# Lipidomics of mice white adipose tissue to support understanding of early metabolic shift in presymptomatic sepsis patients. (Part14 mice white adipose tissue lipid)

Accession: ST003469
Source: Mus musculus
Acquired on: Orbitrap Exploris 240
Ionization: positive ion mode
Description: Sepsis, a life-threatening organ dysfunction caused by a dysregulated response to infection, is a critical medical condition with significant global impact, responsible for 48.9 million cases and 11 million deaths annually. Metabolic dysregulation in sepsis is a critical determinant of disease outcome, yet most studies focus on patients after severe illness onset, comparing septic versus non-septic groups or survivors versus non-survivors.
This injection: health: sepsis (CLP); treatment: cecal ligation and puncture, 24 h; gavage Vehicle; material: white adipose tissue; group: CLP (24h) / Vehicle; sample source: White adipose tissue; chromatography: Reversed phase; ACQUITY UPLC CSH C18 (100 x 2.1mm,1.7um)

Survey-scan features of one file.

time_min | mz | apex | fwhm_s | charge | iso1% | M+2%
6.35 | 685.187 | 4.3e6 | 6 | 1 | 67 | 52
6.35 | 595.137 | 3.7e6 | 6 | 1 | 54 | 37
6.35 | 723.143 | 2.0e6 | 6 | 1 | 63 | 55
6.35 | 744.260 | 1.9e6 | 7 | - | - | -
6.35 | 707.169 | 6.7e5 | 6 | - | - | -
6.35 | 563.074 | 4.6e5 | 5 | 1 | 45 | 38
6.36 | 730.245 | 7.0e6 | 5 | 1 | 72 | 49
6.37 | 746.260 | 1.2e6 | 7 | 1 | 41 | 20
6.37 | 864.228 | 7.6e5 | 6 | - | - | -
6.37 | 866.226 | 5.1e5 | 6 | - | - | -
6.38 | 836.199 | 2.9e6 | 7 | 1 | 76 | 63
6.38 | 790.575 | 1.4e6 | 8 | 1 | 52 | 14
6.38 | 820.173 | 5.1e5 | 7 | 1 | 77 | 36
6.39 | 804.551 | 9.4e5 | 7 | 1 | 45 | -
6.39 | 912.197 | 9.2e5 | 7 | 1 | 77 | 81
6.39 | 819.172 | 5.9e5 | 6 | - | - | -
6.39 | 968.260 | 4.3e5 | 7 | 1 | 63 | 74
6.40 | 865.228 | 5.1e5 | 7 | - | - | -
6.42 | 754.562 | 3.2e6 | 7 | 1 | 58 | -
6.42 | 698.499 | 2.6e6 | 6 | 1 | 48 | 11
6.42 | 768.554 | 1.5e6 | 8 | 1 | 48 | 15
6.42 | 450.431 | 8.0e5 | 7 | 1 | 35 | -
6.42 | 726.530 | 5.7e5 | 7 | 1 | 47 | -
6.43 | 810.601 | 5.6e5 | 8 | - | - | -
6.48 | 714.507 | 5.6e5 | 7 | 1 | 44 | 20
6.49 | 626.216 | 3.2e6 | 10 | - | - | -
6.50 | 856.585 | 5.5e5 | 9 | 1 | 59 | 17
6.53 | 760.200 | 6.2e5 | 7 | 1 | 73 | 65
6.54 | 627.216 | 1.9e6 | 10 | 1 | 61 | -
6.58 | 728.230 | 1.2e6 | 6 | - | - | -
6.58 | 716.229 | 1.1e6 | 6 | 1 | 57 | 53
6.58 | 729.229 | 9.3e5 | 6 | - | - | -
6.60 | 723.143 | 5.8e6 | 6 | 1 | 62 | 54
6.60 | 667.177 | 5.1e6 | 7 | 1 | 65 | 51
6.60 | 651.145 | 1.1e6 | 6 | 1 | 54 | 44
6.60 | 579.106 | 7.7e5 | 6 | 1 | 47 | 37
6.61 | 744.260 | 6.7e6 | 8 | 1 | 67 | 51
6.61 | 707.169 | 5.9e6 | 6 | 1 | 63 | 52
6.61 | 685.187 | 3.2e6 | 6 | 1 | 59 | 47
6.61 | 758.276 | 1.6e6 | 6 | 1 | 67 | 50
6.61 | 563.074 | 9.8e5 | 7 | 1 | 56 | 36
6.64 | 968.260 | 5.0e5 | 7 | 1 | 84 | -
6.66 | 764.522 | 1.8e6 | 16 | 1 | 43 | -
6.66 | 878.575 | 1.0e6 | 5 | 1 | 53 | -
6.67 | 759.589 | 9.2e6 | 5 | 1 | 47 | 12
6.68 | 570.547 | 4.0e6 | 5 | 1 | 40 | 9
6.68 | 832.585 | 3.0e6 | 13 | 1 | 56 | 19
6.68 | 742.562 | 2.9e6 | 6 | 1 | 47 | -
6.68 | 794.570 | 2.0e6 | 7 | 1 | 48 | -
6.68 | 740.559 | 1.8e6 | 16 | 1 | 52 | -
6.68 | 816.590 | 9.8e5 | 7 | 1 | 51 | 25
6.68 | 731.540 | 6.2e5 | 9 | - | - | -
6.68 | 659.491 | 6.2e5 | 8 | 2 | 85 | -
6.68 | 786.530 | 4.6e5 | 7 | - | - | -
6.69 | 764.557 | 3.0e6 | 7 | 1 | 47 | -
6.69 | 882.601 | 1.1e6 | 6 | 1 | 69 | 20
6.69 | 798.527 | 8.1e5 | 6 | 1 | 40 | 16
6.69 | 836.544 | 6.9e5 | 7 | 1 | 49 | -
6.69 | 446.371 | 6.0e5 | 15 | - | - | -
6.70 | 369.352 | 3.9e6 | 11 | 1 | 31 | -
6.70 | 746.512 | 2.3e6 | 7 | 1 | 46 | 15
6.70 | 780.554 | 1.2e6 | 8 | 1 | 53 | -
6.70 | 790.536 | 1.0e6 | 5 | 1 | 47 | -
6.70 | 812.543 | 5.6e5 | 8 | 1 | 49 | -
6.70 | 650.536 | 4.4e5 | 5 | - | - | -
6.71 | 858.600 | 7.5e5 | 8 | 1 | 59 | -
6.71 | 714.507 | 5.4e5 | 12 | - | - | -
6.73 | 371.264 | 3.3e6 | 3 | 2 | 44 | -
6.73 | 730.537 | 1.6e6 | 7 | - | - | -
6.73 | 429.373 | 1.5e6 | 12 | - | - | -
6.74 | 730.030 | 8.0e5 | 4 | 1 | 59 | 31
6.74 | 766.533 | 4.7e5 | 7 | - | - | -
6.74 | 391.778 | 4.3e5 | 4 | - | - | -
6.75 | 696.497 | 5.6e6 | 7 | 1 | 49 | 11
6.75 | 722.548 | 2.3e6 | 3 | 2 | 96 | -
6.75 | 768.550 | 6.5e5 | 9 | 1 | 53 | -
6.78 | 578.478 | 8.6e5 | 6 | 1 | 43 | -
6.78 | 430.376 | 7.4e5 | 9 | 1 | 17 | -
6.78 | 203.086 | 6.3e5 | 10 | - | - | -
6.79 | 202.078 | 3.2e6 | 10 | 1 | 11 | -
6.79 | 1406.143 | 1.8e6 | 5 | 1 | 94 | 39
6.79 | 841.526 | 5.4e5 | 7 | 1 | 50 | -
6.81 | 911.564 | 2.6e6 | 6 | 1 | 50 | 19
6.81 | 802.491 | 7.6e5 | 6 | 1 | 56 | -
6.81 | 860.451 | 5.0e5 | 4 | 1 | 44 | -
6.82 | 651.535 | 1.4e6 | 8 | 1 | 47 | 15
6.82 | 836.198 | 1.0e6 | 7 | 1 | 77 | 58
6.82 | 371.241 | 5.5e5 | 16 | - | - | -
6.83 | 741.528 | 2.2e6 | 9 | 1 | 33 | 17
6.83 | 787.527 | 9.1e5 | 9 | 1 | 39 | -
6.83 | 640.232 | 5.1e5 | 7 | - | - | -
6.84 | 933.545 | 8.1e5 | 7 | 1 | 61 | 19
6.84 | 949.513 | 4.9e5 | 7 | 1 | 60 | -
6.85 | 766.574 | 6.9e6 | 12 | 1 | 49 | 12
6.85 | 844.525 | 1.4e6 | 6 | 1 | 61 | 23
6.86 | 828.551 | 5.8e6 | 7 | 1 | 54 | 16
6.86 | 740.522 | 2.4e6 | 8 | - | - | -
6.87 | 790.575 | 3.5e6 | 8 | 1 | 52 | 16
6.90 | 912.197 | 1.3e6 | 14 | 1 | 88 | 77
6.90 | 770.570 | 1.2e6 | 9 | 1 | 46 | 12
